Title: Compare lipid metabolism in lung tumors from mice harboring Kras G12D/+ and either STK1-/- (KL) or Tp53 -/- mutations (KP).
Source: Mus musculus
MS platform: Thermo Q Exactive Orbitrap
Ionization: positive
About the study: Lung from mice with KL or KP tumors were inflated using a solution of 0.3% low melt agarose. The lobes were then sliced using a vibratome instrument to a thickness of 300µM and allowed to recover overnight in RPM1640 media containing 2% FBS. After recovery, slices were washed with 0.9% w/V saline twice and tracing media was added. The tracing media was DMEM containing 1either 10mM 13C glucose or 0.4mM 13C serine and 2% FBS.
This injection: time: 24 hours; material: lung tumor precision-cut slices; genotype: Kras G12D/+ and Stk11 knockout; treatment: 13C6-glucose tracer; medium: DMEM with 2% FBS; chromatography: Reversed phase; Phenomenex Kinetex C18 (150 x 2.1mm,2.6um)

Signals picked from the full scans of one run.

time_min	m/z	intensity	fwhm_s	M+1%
7.58	528.307	1.2e6	6	26
7.58	515.387	4.6e6	6	28
7.58	638.439	1.4e6	6	39
7.58	414.358	1.2e6	7	27
7.61	417.336	1.2e6	6	29
7.63	379.238	1.1e6	5	27
7.67	650.439	1.1e7	11	36
7.67	483.318	5.6e6	6	20
7.67	688.499	2.4e6	5	40
7.67	548.370	1.5e6	6	37
7.67	596.371	9.9e5	5	36
7.68	403.305	2.9e6	5	25
7.68	693.454	1.9e6	6	-
7.68	653.449	9.8e5	11	30
7.69	704.447	8.8e6	6	33
7.69	532.337	8.7e6	5	25
7.69	353.245	6.8e6	6	23
7.69	425.287	6.6e6	5	21
7.69	473.340	1.9e6	5	22
7.69	530.324	1.4e6	6	26
7.69	452.373	1.4e6	5	30
7.70	502.290	6.7e6	6	25
7.70	521.332	5.4e6	6	20
7.70	570.353	1.2e6	5	29
7.70	284.295	1.2e6	5	20
7.70	505.300	9.2e5	7	21
7.70	370.234	8.9e5	5	-
7.71	311.258	9.9e6	6	20
7.71	314.268	4.7e6	6	17
7.71	272.295	2.8e6	5	17
7.71	268.300	2.1e6	5	22
7.71	349.305	1.6e6	5	13
7.72	346.295	2.8e6	6	20
7.72	367.224	1.8e6	5	22
7.72	261.088	1.8e6	4	-
7.72	343.295	1.8e6	34	24
7.72	255.232	1.3e6	7	21
7.72	468.308	1.0e6	8	-
7.72	652.445	9.0e5	8	-
7.72	429.318	3.0e6	4	19
7.72	371.326	1.1e6	34	-
7.72	536.334	1.1e6	6	32
7.72	434.339	1.1e6	5	-
7.72	580.397	9.7e5	6	-
7.72	456.321	9.7e5	5	-
7.73	357.240	3.0e6	4	25
7.74	594.353	8.2e6	4	33
7.74	317.247	5.1e6	5	20
7.74	597.363	2.0e6	4	31
7.74	672.421	1.9e6	8	37
7.74	309.240	1.7e6	4	23
7.74	285.221	1.1e6	5	23
7.75	385.292	1.1e7	4	20
7.75	269.247	4.7e6	5	18
7.75	575.381	3.1e6	5	32
7.75	394.271	1.8e6	3	24
7.75	383.347	1.7e6	5	18
7.75	391.312	1.2e6	4	16
7.76	366.320	1.0e7	5	18
7.76	363.310	5.8e6	5	24
7.76	380.337	9.8e5	5	20
7.77	372.289	1.5e6	5	26
7.77	329.245	1.0e6	4	14
7.77	410.293	9.4e5	5	-
7.78	518.301	2.7e6	6	33
7.78	301.211	1.6e6	13	-
7.79	537.368	7.4e6	6	26
7.80	514.380	9.5e5	6	-
7.81	520.316	2.1e6	6	24
7.81	513.365	1.7e6	7	25
7.84	556.397	6.7e6	6	25
7.84	532.365	1.1e6	5	28
7.85	530.324	5.4e6	5	32
7.85	578.379	2.3e6	6	30
7.86	327.232	2.1e6	6	28
7.87	570.353	1.4e6	9	32
7.88	440.305	4.6e6	2	-
7.89	548.371	8.3e6	6	30
7.90	551.381	1.8e6	6	26
7.91	473.340	7.3e6	6	22
7.91	341.247	3.6e6	6	27
7.91	441.307	3.1e6	6	15
7.91	514.350	1.4e6	6	27
7.92	443.323	3.7e6	6	17
7.92	468.308	1.9e6	6	24
7.93	355.284	2.6e6	6	23
7.93	263.237	2.4e6	6	19
7.93	358.294	1.8e6	6	20
7.93	340.284	1.1e6	5	19
7.94	337.274	1.4e6	6	22
7.95	379.284	4.4e6	6	24
7.95	462.295	2.9e6	7	28
7.95	382.294	2.8e6	6	21
7.95	287.237	1.3e6	6	23
7.96	305.247	9.8e5	6	21
7.97	401.266	2.8e6	4	22
7.97	377.266	2.1e6	5	23
7.97	380.276	1.7e6	5	16
7.97	404.276	1.7e6	4	21
7.97	339.250	9.8e5	4	17
